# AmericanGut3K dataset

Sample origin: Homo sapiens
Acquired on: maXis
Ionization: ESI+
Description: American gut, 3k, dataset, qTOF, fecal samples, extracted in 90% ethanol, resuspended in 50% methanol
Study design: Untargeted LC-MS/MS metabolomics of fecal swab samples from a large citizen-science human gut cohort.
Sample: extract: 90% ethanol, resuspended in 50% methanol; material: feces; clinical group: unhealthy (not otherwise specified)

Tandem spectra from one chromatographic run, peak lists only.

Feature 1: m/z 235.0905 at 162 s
strong (>30%): 147.0390 235.0892
medium (5-30%): 89.0585 116.9608 138.0338 160.0506 179.0005 182.0614 203.0234 205.0158 212.0789
weak (<5%): 143.1156 161.0486 213.9286

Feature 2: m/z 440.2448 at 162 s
strong (>30%): 437.2355 438.2389
weak (<5%): 440.2425

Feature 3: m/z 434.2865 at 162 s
strong (>30%): 89.0593 133.0855 415.2537 432.2803
medium (5-30%): 177.1113 221.1381 227.1036 416.2568 417.2603
weak (<5%): 134.0887 265.1643 327.2010 371.2284

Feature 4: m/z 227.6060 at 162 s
strong (>30%): 161.0657 163.0263 183.0783 205.0908 207.0531
medium (5-30%): 126.0429 139.0497 140.0595 145.0163 174.0727 181.0360 184.0739 189.0428
weak (<5%): 215.0588

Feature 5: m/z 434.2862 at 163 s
strong (>30%): 89.0595 133.0853 415.2536
medium (5-30%): 177.1118 221.1379 416.2569 432.2794
weak (<5%): 134.0888 227.1032 265.1640 327.2012 371.2274 417.2604

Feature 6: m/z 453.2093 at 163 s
strong (>30%): 451.2149
medium (5-30%): 393.2100 453.2114
weak (<5%): 394.2115

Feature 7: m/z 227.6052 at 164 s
strong (>30%): 161.0644 163.0292 183.0778 205.0912 207.0539
medium (5-30%): 89.0598 126.0440 139.0514 145.0159 174.0703 181.0387 184.0797 189.0437 191.1140

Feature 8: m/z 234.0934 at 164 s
strong (>30%): 234.0923
medium (5-30%): 152.0451 161.0629 163.0285 168.0529 174.0720 179.0015 182.0527 183.0757 196.0956 205.0138 205.0915
weak (<5%): 212.0839 215.1535

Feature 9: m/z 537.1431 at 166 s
strong (>30%): 205.0164 223.0279 241.0379 371.0793 389.0910
medium (5-30%): 187.0069 206.0193 224.0301 242.0425 259.0506 372.0821 373.0803 390.0961
weak (<5%): 225.0291

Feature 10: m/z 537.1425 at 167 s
strong (>30%): 223.0267 241.0375 371.0808 389.0878
medium (5-30%): 187.0049 205.0169 224.0290 259.0473 372.0808 390.0909 481.2565 483.2717 523.2761
weak (<5%): 242.0450

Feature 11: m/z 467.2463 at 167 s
strong (>30%): 465.1909 467.2426
medium (5-30%): 166.0842 350.0170 407.1884
weak (<5%): 121.0664 148.1138 223.0623 255.0624 303.1064 321.0038 332.1491 349.1202 409.1989

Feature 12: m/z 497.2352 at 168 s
strong (>30%): 495.2414 497.2364

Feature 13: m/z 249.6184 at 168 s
strong (>30%): 161.0645 183.0787 205.0912 207.0532 227.1054
medium (5-30%): 89.0593 139.0515 145.0177 163.0274 174.0724 181.0363 189.0436 218.0962 233.0710

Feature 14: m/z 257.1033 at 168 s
strong (>30%): 138.0328 147.0361 182.0579 249.0414 257.1015
medium (5-30%): 89.0586 160.0454 179.0000 204.0718 205.0084 207.0185 234.0938 235.0887 248.0367

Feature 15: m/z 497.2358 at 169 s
strong (>30%): 495.2403 497.2363
medium (5-30%): 437.2357

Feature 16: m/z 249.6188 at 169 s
strong (>30%): 161.0634 183.0783 205.0902 207.0550 227.1034 233.0700
medium (5-30%): 139.0525 152.0598 163.0284 174.0716 181.0387 189.0420 196.0858 218.0982

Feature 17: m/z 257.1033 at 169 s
strong (>30%): 160.0464 182.0585 257.1036
medium (5-30%): 138.0331 147.0369 161.0429 179.0014 183.0619 204.0715 205.0157 218.1012 231.0284 235.0912 249.0426

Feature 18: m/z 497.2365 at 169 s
strong (>30%): 495.2407
medium (5-30%): 437.2353 497.2378

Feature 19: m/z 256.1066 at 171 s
strong (>30%): 256.1071
medium (5-30%): 117.0403 139.0504 147.0396 161.0234 163.0284 174.0713 183.0757 189.0431 205.0130 205.0944 227.1031 233.0432 251.0749

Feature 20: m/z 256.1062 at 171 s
strong (>30%): 161.0650 256.1068
medium (5-30%): 124.0246 139.0529 159.0529 159.0813 182.0607 183.0785 189.0471 205.0895 212.0794 234.0925 239.1439 249.0475

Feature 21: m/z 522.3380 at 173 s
strong (>30%): 89.0594 133.0854 503.3060 520.3328
medium (5-30%): 177.1118 221.1374 504.3098 505.3116 522.3392
weak (<5%): 265.1639 271.1301 309.1913 415.2529 459.2794

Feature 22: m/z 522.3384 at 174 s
strong (>30%): 89.0594 133.0855 503.3061 520.3323
medium (5-30%): 177.1115 221.1376 271.1300 504.3095 505.3108
weak (<5%): 87.0438 265.1636 309.1903 459.2787 522.3382

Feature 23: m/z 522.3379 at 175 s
strong (>30%): 89.0594 133.0855 503.3060 520.3328
medium (5-30%): 177.1115 221.1380 504.3094 505.3112
weak (<5%): 134.0886 265.1643 271.1296 309.1901 459.2801 522.3376

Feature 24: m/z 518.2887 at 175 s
strong (>30%): 89.0594 133.0854 503.3065
medium (5-30%): 177.1118 221.1383 504.3099
weak (<5%): 87.0437 103.0386 134.0893 265.1639 309.1907 415.2523 459.2795

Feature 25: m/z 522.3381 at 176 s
strong (>30%): 89.0593 133.0853 503.3066 520.3334
medium (5-30%): 177.1120 221.1385 504.3094 505.3127 522.3386
weak (<5%): 131.0691 134.0893 265.1642 309.1905 459.2798

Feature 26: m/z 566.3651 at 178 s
strong (>30%): 547.3323 564.3588
medium (5-30%): 89.0594 133.0854 177.1116 221.1377 548.3350 566.3641
weak (<5%): 87.0438 134.0892 265.1640 293.1438 309.1895 549.3385

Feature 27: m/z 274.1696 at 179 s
strong (>30%): 89.0595 102.0676 133.0844 177.1121
medium (5-30%): 80.0564 90.0627 111.0715 124.0805 134.0897 146.0940 151.0964 155.1020 199.1278 221.1371

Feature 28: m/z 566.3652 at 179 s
strong (>30%): 89.0594 133.0855 547.3326 564.3594
medium (5-30%): 177.1119 548.3357 566.3657
weak (<5%): 87.0436 134.0886 221.1381 265.1642 293.1420 309.1906 549.3390

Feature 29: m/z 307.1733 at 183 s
strong (>30%): 89.0597 133.0856 144.0748 166.0888 177.1131
medium (5-30%): 149.0381 178.1148 188.1028 193.0629 210.1224 221.1380 288.1349 307.1700
weak (<5%): 243.1205

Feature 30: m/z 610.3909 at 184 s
strong (>30%): 591.3590 608.3853
medium (5-30%): 89.0592 133.0854 177.1117 592.3626 610.3915
weak (<5%): 87.0438 221.1369 265.1638 593.3635

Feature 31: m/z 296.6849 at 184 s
strong (>30%): 89.0594 124.0799 133.0852 177.1127
medium (5-30%): 80.0548 90.0625 102.0670 111.0715 146.0931 155.0986 199.1262
weak (<5%): 142.0935 164.1047 221.1377

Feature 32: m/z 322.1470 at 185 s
strong (>30%): 147.0377 179.0004 322.1458
medium (5-30%): 89.0604 160.0463 168.0560 173.0776 182.0567 183.0717 189.0462 217.0976 227.0897 235.0900 240.1149

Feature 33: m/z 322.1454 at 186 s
strong (>30%): 322.1461
medium (5-30%): 89.0579 124.0864 133.0836 136.0727 144.0782 164.0723 168.0537 173.0859 181.0616 182.0850 218.1025 235.1151 320.1945

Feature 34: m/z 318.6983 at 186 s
strong (>30%): 89.0594 133.0855 177.1122
medium (5-30%): 80.0542 102.0669 124.0806 134.0887 146.0935 155.0992 199.1261 221.1381
weak (<5%): 87.0438 90.0625 168.1058

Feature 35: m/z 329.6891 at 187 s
strong (>30%): 89.0592 133.0852 144.0760 166.0903 177.1124
medium (5-30%): 90.0648 173.0746 188.1044 210.1138 221.1394 283.1760
weak (<5%): 131.0711 232.1266 254.1391

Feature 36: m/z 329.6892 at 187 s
strong (>30%): 89.0594 133.0853 144.0765 166.0904
medium (5-30%): 175.0942 177.1119 188.1019 210.1143 221.1367 232.1286 283.1741
weak (<5%): 90.0635 173.0797 239.1474

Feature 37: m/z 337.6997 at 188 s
strong (>30%): 89.0598 133.0847 144.0762 166.0892 188.1035 207.0545 315.1567
medium (5-30%): 177.1109 210.1133 233.0694 251.0783 277.0962 293.1439 329.1865

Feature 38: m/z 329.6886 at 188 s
strong (>30%): 89.0596 133.0850 144.0771 166.0900 188.1026
medium (5-30%): 177.1119 210.1149 221.1371
weak (<5%): 90.0619 107.0714 232.1292 283.1737 287.1478 329.6852

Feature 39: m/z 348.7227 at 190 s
strong (>30%): 89.0596 133.0852 177.1117
medium (5-30%): 80.0537 102.0674 124.0806 144.0772 155.0993 166.0894 188.1038 199.1258 221.1384 340.2099 347.1674

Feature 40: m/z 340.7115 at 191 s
strong (>30%): 89.0592 133.0854 177.1115
medium (5-30%): 80.0546 102.0677 111.0723 124.0800 134.0891 146.0934 155.0993 199.1261 221.1382
weak (<5%): 87.0428 90.0637

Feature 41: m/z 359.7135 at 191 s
strong (>30%): 89.0595 133.0849 144.0769 166.0895 188.1024 210.1159
medium (5-30%): 177.1117 221.1389 232.1286 251.0799 254.1426 337.1718 351.1987 351.7030

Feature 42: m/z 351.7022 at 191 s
strong (>30%): 89.0592 133.0852 144.0764 166.0906
medium (5-30%): 177.1114 188.1029 210.1166 221.1378 232.1298 283.1745
weak (<5%): 90.0629 122.0655 134.0883 178.1154

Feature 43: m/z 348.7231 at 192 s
strong (>30%): 89.0595 133.0854 177.1114
medium (5-30%): 80.0542 102.0663 124.0807 144.0768 155.0991 166.0889 188.1006 199.1259 221.1384 340.2084 340.7120

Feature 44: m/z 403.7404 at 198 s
strong (>30%): 89.0595 133.0851 144.0768 166.0900 177.1113 188.1026 210.1161 395.2274
medium (5-30%): 155.0982 221.1377 232.1295 254.1451 384.2344 395.7279

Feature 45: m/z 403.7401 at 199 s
strong (>30%): 89.0596 133.0854 144.0762 166.0897 177.1124 188.1023 210.1174 395.2265
medium (5-30%): 199.1255 221.1377 232.1301 254.1425 384.2372 395.7328

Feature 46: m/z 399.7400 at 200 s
strong (>30%): 87.0420 89.0593 133.0854 177.1114
medium (5-30%): 80.0544 103.0367 115.9620 131.0719 147.0663 199.1244 221.1399 243.1495 265.1700 384.2310

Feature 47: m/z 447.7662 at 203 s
strong (>30%): 89.0596 133.0846 144.0774 177.1117 188.1024 210.1161 232.1291 439.2556
medium (5-30%): 166.0886 254.1391 428.2601 428.7651 436.7734 439.7527

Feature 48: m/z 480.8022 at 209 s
strong (>30%): 89.0594 133.0851 177.1120 479.2460
medium (5-30%): 90.0611 131.0691 144.0771 166.0923 188.1031 199.1243 210.1138 221.1387 243.1507 353.2124

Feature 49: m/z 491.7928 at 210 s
strong (>30%): 89.0595 133.0849 166.0896 177.1122 188.1025 210.1153 221.1386 232.1300 483.2773
medium (5-30%): 254.1394 276.1558 472.2886 480.8032 483.7760

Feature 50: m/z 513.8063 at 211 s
strong (>30%): 89.0588 133.0851 177.1120 221.1370 503.3162 505.2863
medium (5-30%): 144.0772 188.1032 210.1155 232.1290 254.1411 502.8109 505.7956 513.8069

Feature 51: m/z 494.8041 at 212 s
strong (>30%): 89.0592 133.0853 177.1116
medium (5-30%): 87.0416 124.0819 131.0681 155.0997 164.1055 199.1235 221.1380 265.1689 483.2855
weak (<5%): 210.1199 219.1176

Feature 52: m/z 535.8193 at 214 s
strong (>30%): 89.0588 133.0853 166.0893 177.1099 524.8345 527.3041 527.8126 535.8192
medium (5-30%): 188.1035 193.0492 210.1159 232.1306 525.3343 533.3420

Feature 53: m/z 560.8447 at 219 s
strong (>30%): 89.0593 133.0849 177.1112 221.1375
medium (5-30%): 117.0879 168.1061 190.1182 199.1234 243.1505 265.1651 283.1748 484.7872 553.8292 558.3433

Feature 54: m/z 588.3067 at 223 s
strong (>30%): 206.1167 442.2697 588.3078
medium (5-30%): 89.0599 133.0853 147.0437 177.1091 201.1095 277.1907 424.2589 425.2688 443.2754 571.3316 586.2876

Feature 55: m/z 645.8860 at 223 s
strong (>30%): 89.0605 133.0859 177.1112 634.9015 637.3708 637.8770 643.9155 645.8813
medium (5-30%): 102.0671 188.1067 221.1384 638.3827 643.4046 644.0178

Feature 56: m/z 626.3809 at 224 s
strong (>30%): 623.0300 624.0338
medium (5-30%): 89.0606 133.0849 155.0971 177.1118 221.1376 243.1516 246.9214 247.9312 289.9412 541.0029 622.0311 623.8715

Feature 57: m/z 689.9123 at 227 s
strong (>30%): 89.0607 133.0852 681.4035 687.4354 687.9388 689.9119
medium (5-30%): 117.0900 124.0821 155.0931 177.1139 313.1606 350.1763 485.1244 678.9123

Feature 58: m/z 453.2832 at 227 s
strong (>30%): 89.0590 133.0873 177.1118 215.1279
medium (5-30%): 80.0545 102.0671 131.0683 146.0862 155.0967 166.0900 188.1012 189.1155 221.1382 349.2006

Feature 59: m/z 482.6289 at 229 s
strong (>30%): 89.0595 124.0804 133.0846 166.0910 177.1129
medium (5-30%): 80.0534 87.0468 102.0693 131.0729 144.0734 175.0970 188.1016 199.1233 221.1388

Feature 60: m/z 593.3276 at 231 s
strong (>30%): 343.1647 344.1712 345.1801 593.3328
medium (5-30%): 164.0695 211.1226 212.1289 271.1453 285.1557 468.2470 469.2552 470.2660 591.3164
weak (<5%): 269.1260

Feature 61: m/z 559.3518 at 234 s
strong (>30%): 215.1278
medium (5-30%): 89.0596 125.0971 133.0851 216.1284 259.1529 303.1762 523.3110 524.3130 541.3201 542.3236 559.3525
weak (<5%): 177.1118 197.1177

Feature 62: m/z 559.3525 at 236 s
strong (>30%): 215.1280
medium (5-30%): 89.0587 133.0840 177.1116 197.1138 216.1299 259.1530 303.1830 523.3148 524.3163 541.3219 557.3093 557.6415 559.3504

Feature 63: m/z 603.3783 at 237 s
strong (>30%): 215.1280
medium (5-30%): 89.0618 133.0842 177.1166 197.1162 216.1288 259.1544 303.1825 567.3360 568.3409 585.3467 586.3654 587.3556 603.3776

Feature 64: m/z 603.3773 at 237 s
strong (>30%): 215.1279
medium (5-30%): 89.0587 133.0853 216.1298 259.1537 303.1794 347.2068 567.3351 585.3492 586.3546 603.3795
weak (<5%): 125.0962 241.1422 568.3503

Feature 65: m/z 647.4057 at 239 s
strong (>30%): 215.1274
medium (5-30%): 89.0596 133.0855 177.1139 216.1307 259.1513 303.1791 611.3600 629.3704 630.3867 647.4032
weak (<5%): 197.1162 221.1400 347.2017

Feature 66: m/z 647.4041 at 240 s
strong (>30%): 215.1275
medium (5-30%): 89.0601 133.0845 197.1198 216.1298 259.1546 303.1808 347.2070 611.3617 629.3782 647.4062
weak (<5%): 612.3649 630.3856 644.0097

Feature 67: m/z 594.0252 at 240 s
strong (>30%): 89.0592 133.0850 177.1088
medium (5-30%): 80.0555 155.1011 166.0890 175.0995 221.1390 232.1329 239.1557 243.1541 265.1670 270.8433 271.1487

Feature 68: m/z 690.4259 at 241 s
strong (>30%): 215.1279 690.4296
medium (5-30%): 89.0594 133.0852 197.1147 216.1289 259.1535 303.1781 347.2059 655.3896 673.3922 674.4105
weak (<5%): 177.1114 301.1601

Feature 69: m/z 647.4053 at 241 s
strong (>30%): 215.1267
medium (5-30%): 133.0831 177.1122 216.1294 241.1085 259.1539 303.1788 347.2049 611.3582 629.3842 647.4045
weak (<5%): 89.0602 178.1154 644.0071

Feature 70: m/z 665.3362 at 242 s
strong (>30%): 665.3366
medium (5-30%): 89.0529 199.1351 243.0896 255.0693 303.0749 353.7090 429.2557 457.1850 531.1867 661.3829 662.3743 663.2631 663.3758

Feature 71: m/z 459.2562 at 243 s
strong (>30%): 459.2546
medium (5-30%): 102.0663 133.0871 215.0914 457.2541
weak (<5%): 95.0766 121.0957 161.0372 183.1169 201.1463 288.1591 305.8642 368.1913 421.2730

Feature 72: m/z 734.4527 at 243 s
strong (>30%): 215.1273 734.4561
medium (5-30%): 89.0584 133.0849 216.1298 241.1435 259.1545 303.1808 717.4290
weak (<5%): 195.1372 347.2010 391.2395 713.4170 718.4373

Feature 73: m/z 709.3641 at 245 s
strong (>30%): 709.3661
medium (5-30%): 89.0585 133.0867 141.0896 143.0454 185.1237 272.0945 319.0188 367.1013 471.7492 555.5338 602.0292 688.0552 707.3733

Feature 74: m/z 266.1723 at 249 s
strong (>30%): 266.1736
medium (5-30%): 95.0117 104.9861 116.9812 232.9748
weak (<5%): 158.9984 192.9909 205.0678 262.0514

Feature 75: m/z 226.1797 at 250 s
strong (>30%): 83.0876 107.0821 126.0841 138.1282 155.9789 163.1451 167.1072 173.1336 180.1728 181.1589 186.9495 198.1826 208.1501 213.1017

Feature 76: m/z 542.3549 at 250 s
strong (>30%): 199.1311 542.3584
medium (5-30%): 99.9846 124.0809 133.0833 155.1096 200.1336 243.1565 292.8947 339.1311 380.1692 464.2863 507.3242 508.3273

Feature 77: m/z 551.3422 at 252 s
strong (>30%): 199.1326
medium (5-30%): 89.0598 113.0684 133.0831 136.0064 200.1373 229.1398 243.1532 299.1747 365.2021 480.8105 494.7591 548.3134 549.3217

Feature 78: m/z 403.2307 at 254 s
strong (>30%): 403.2333
medium (5-30%): 147.0896 168.9814 176.1182 183.1172 193.0470 209.0205 291.1656 323.2395 369.2272 381.1373 381.1660 384.2170 385.1080

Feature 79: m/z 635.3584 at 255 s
strong (>30%): 635.3602
medium (5-30%): 199.1344 200.1327
weak (<5%): 177.1090 260.0499 277.1004 284.1725 331.1764 358.7101 409.2001 429.1554 521.3581 572.0907 633.3782

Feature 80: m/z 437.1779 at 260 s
strong (>30%): 235.1293 377.1530 437.1805
medium (5-30%): 113.0932 155.0791 229.1576 249.2052 317.1400 325.0990 329.1634 353.1608 355.2588 394.2175 399.2917

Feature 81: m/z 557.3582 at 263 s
strong (>30%): 143.1062
medium (5-30%): 89.0593 133.0854 144.1095 147.0943 151.8708 177.1135 185.1057 217.1226 275.1852 379.1850 394.1865 503.8995 522.3135

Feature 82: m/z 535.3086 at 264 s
strong (>30%): 535.3122
medium (5-30%): 143.1064 155.0680 177.1113 533.3311
weak (<5%): 135.0893 136.0822 158.9218 163.1093 228.1897 257.1092 491.0455 501.1913 507.1504

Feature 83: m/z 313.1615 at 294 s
strong (>30%): 313.1619
medium (5-30%): 123.0797 171.1154 179.1523 195.2131 253.0429 256.1218 262.1094 275.0233 277.0057 277.2211 293.2085 295.2343 311.2018

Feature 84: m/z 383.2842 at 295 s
strong (>30%): 171.1377
medium (5-30%): 172.1415 365.2523

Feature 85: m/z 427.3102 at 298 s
strong (>30%): 171.1382
medium (5-30%): 172.1405 409.2782
weak (<5%): 89.0583 133.0861 410.2849

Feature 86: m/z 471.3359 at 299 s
strong (>30%): 171.1375
medium (5-30%): 172.1407 453.3059
weak (<5%): 89.0597 133.0857 177.1108 454.3097 471.3345

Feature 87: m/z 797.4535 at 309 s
strong (>30%): 797.4539
medium (5-30%): 172.1307 199.1337 297.1948 421.7189 501.2661 653.3437 697.4046
weak (<5%): 82.9467 168.0994 183.1632 185.1341 230.1882 277.0034

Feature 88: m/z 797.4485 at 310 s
strong (>30%): 411.2543 797.4497
medium (5-30%): 86.0973 137.1029 162.9993 173.1337 174.0934 199.1356 297.1786 406.2873 412.2509 421.0727 714.5251 794.3765

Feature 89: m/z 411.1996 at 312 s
strong (>30%): 411.2004
medium (5-30%): 149.1341 212.0969 352.1722 409.2246
weak (<5%): 121.0982 150.1322 209.1569 210.0315 225.0933 271.1504 291.1613 295.2271 335.7481

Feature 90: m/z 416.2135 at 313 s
strong (>30%): 119.0853
medium (5-30%): 120.0902 135.0797
weak (<5%): 89.0589 103.0544 121.0909 147.0653 200.1441 250.1200 251.1710 277.0037 281.1815 409.1642

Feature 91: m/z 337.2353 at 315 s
strong (>30%): 337.2348
medium (5-30%): 144.0907 150.1015 171.1401 177.1142 181.0034 199.1471 199.1659 317.1717 317.2068 335.2141
weak (<5%): 97.1029
